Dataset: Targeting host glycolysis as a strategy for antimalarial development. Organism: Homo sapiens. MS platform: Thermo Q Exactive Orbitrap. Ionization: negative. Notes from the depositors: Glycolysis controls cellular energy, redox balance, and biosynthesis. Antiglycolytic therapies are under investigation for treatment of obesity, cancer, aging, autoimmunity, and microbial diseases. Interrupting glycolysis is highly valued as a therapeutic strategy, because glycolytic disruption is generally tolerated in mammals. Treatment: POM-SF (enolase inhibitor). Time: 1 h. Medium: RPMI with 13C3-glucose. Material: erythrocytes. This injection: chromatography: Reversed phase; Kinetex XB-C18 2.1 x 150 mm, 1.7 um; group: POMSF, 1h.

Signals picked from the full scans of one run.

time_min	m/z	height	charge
1.40	473.307	4.6e4	-
1.40	240.992	4.0e4	-
1.40	420.932	3.9e4	-
1.40	143.977	3.1e4	-
1.40	447.034	3.0e4	-
1.40	277.033	3.0e4	-
1.40	280.043	3.0e4	-
1.40	127.995	3.0e4	-
1.40	240.952	2.4e4	-
1.40	227.101	2.3e4	-
1.41	78.984	1.7e6	-
1.41	178.972	4.9e5	-
1.41	283.028	4.0e5	1
1.41	99.005	3.2e5	-
1.41	148.042	1.9e5	-
1.41	160.988	1.8e5	-
1.41	298.931	1.3e5	-
1.41	181.008	1.1e5	-
1.41	381.006	1.1e5	-
1.41	365.031	1.0e5	1
1.41	278.986	8.8e4	-
1.41	314.905	8.7e4	-
1.41	85.039	8.4e4	-
1.41	376.963	7.7e4	-
1.41	196.982	7.5e4	-
1.41	255.107	7.1e4	-
1.41	230.046	7.0e4	-
1.41	294.960	7.0e4	-
1.41	213.085	6.6e4	-
1.41	176.962	5.9e4	-
1.41	396.908	5.6e4	-
1.41	380.934	5.6e4	-
1.41	146.972	5.4e4	-
1.41	276.949	5.4e4	-
1.41	260.975	5.4e4	-
1.41	236.065	5.2e4	-
1.41	396.980	5.1e4	-
1.41	478.982	5.0e4	-
1.41	200.954	4.6e4	-
1.41	142.995	4.1e4	-
1.41	284.916	3.8e4	-
1.41	435.269	3.8e4	-
1.41	262.955	3.8e4	-
1.41	300.890	3.8e4	-
1.41	392.937	3.5e4	-
1.41	166.993	2.8e4	-
1.41	271.081	2.5e4	-
1.41	162.946	2.1e4	-
1.42	60.016	3.0e6	-
1.42	154.061	7.2e5	1
1.42	212.090	5.8e5	1
1.42	228.064	2.6e5	-
1.42	194.946	2.0e5	-
1.42	198.074	2.0e5	-
1.42	299.002	1.5e5	-
1.42	114.979	1.2e5	-
1.42	214.048	8.7e4	-
1.42	262.069	7.1e4	-
1.42	278.043	5.6e4	-
1.42	158.969	4.9e4	-
1.42	180.930	4.1e4	-
1.42	301.000	3.5e4	-
1.42	366.990	3.3e4	-
1.42	330.879	3.0e4	-
1.43	130.086	5.4e6	1
1.43	180.065	6.3e5	1
1.43	135.030	5.2e4	-
1.43	250.046	5.1e4	-
1.43	84.989	5.1e4	-
1.43	266.020	4.6e4	-
1.43	204.019	4.6e4	-
1.43	241.017	3.3e4	-
1.43	178.050	3.0e4	-
1.43	113.925	2.9e4	-
1.43	96.965	2.0e4	-
1.43	354.102	1.9e4	-
1.44	201.025	4.0e6	1
1.44	187.009	6.8e5	-
1.44	78.957	6.5e5	-
1.44	272.099	1.2e5	1
1.44	347.040	1.1e5	-
1.44	189.006	1.1e5	-
1.44	216.928	7.6e4	-
1.44	260.963	5.1e4	-
1.44	343.037	5.0e4	-
1.44	276.936	5.0e4	-
1.44	232.902	4.5e4	-
1.44	198.944	3.8e4	-
1.44	258.083	3.6e4	-
1.44	170.079	3.5e4	-
1.44	134.969	3.1e4	-
1.44	157.034	2.8e4	-
1.44	373.209	2.7e4	-
1.44	98.972	2.6e4	-
1.44	154.914	2.5e4	-
1.44	134.924	2.5e4	-
1.44	246.947	2.2e4	-
1.44	236.918	2.1e4	-
1.44	370.076	2.1e4	-
1.44	349.046	1.7e4	-
